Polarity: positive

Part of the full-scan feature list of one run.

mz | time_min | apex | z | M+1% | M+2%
1043.187 | 4.84 | 5.0e1 | - | - | -
1131.081 | 4.84 | 5.0e1 | - | - | -
359.107 | 4.84 | 4.1e1 | - | - | -
1543.111 | 4.84 | 4.0e1 | - | - | -
468.955 | 4.84 | 3.8e1 | - | - | -
227.075 | 4.84 | 3.1e1 | - | - | -
719.090 | 4.85 | 1.2e2 | 1 | 38 | -
766.093 | 4.85 | 1.0e2 | - | - | -
619.062 | 4.85 | 8.9e1 | 1 | 47 | -
517.121 | 4.85 | 8.6e1 | - | - | -
545.112 | 4.85 | 6.8e1 | - | - | -
790.111 | 4.85 | 6.2e1 | - | - | -
223.056 | 4.85 | 5.1e1 | - | - | -
442.018 | 4.85 | 5.0e1 | - | - | -
812.112 | 4.85 | 4.9e1 | - | - | -
382.109 | 4.85 | 4.1e1 | - | - | -
422.996 | 4.85 | 3.5e1 | - | - | -
417.961 | 4.85 | 3.2e1 | - | - | -
392.033 | 4.85 | 1.2e2 | - | - | -
315.127 | 4.85 | 8.2e1 | - | - | -
351.007 | 4.85 | 4.9e1 | - | - | -
297.075 | 4.85 | 3.6e1 | - | - | -
477.025 | 4.86 | 8.7e1 | - | - | -
365.162 | 4.87 | 1.0e2 | - | - | -
389.134 | 4.87 | 7.7e1 | - | - | -
761.146 | 4.87 | 6.3e1 | - | - | -
469.171 | 4.87 | 5.1e1 | - | - | -
229.967 | 4.87 | 4.7e1 | - | - | -
169.970 | 4.87 | 3.9e1 | - | - | -
187.977 | 4.88 | 4.9e1 | - | - | -
140.987 | 4.89 | 6.9e1 | - | - | -
186.965 | 4.89 | 6.5e1 | - | - | -
319.017 | 4.90 | 6.6e1 | - | - | -
698.185 | 4.90 | 1.1e2 | - | - | -
771.065 | 4.90 | 8.8e1 | - | - | -
723.039 | 4.90 | 8.1e1 | - | - | -
794.996 | 4.90 | 5.5e1 | - | - | -
389.999 | 4.90 | 5.4e1 | - | - | -
753.060 | 4.90 | 5.4e1 | - | - | -
769.066 | 4.91 | 1.3e2 | - | - | -
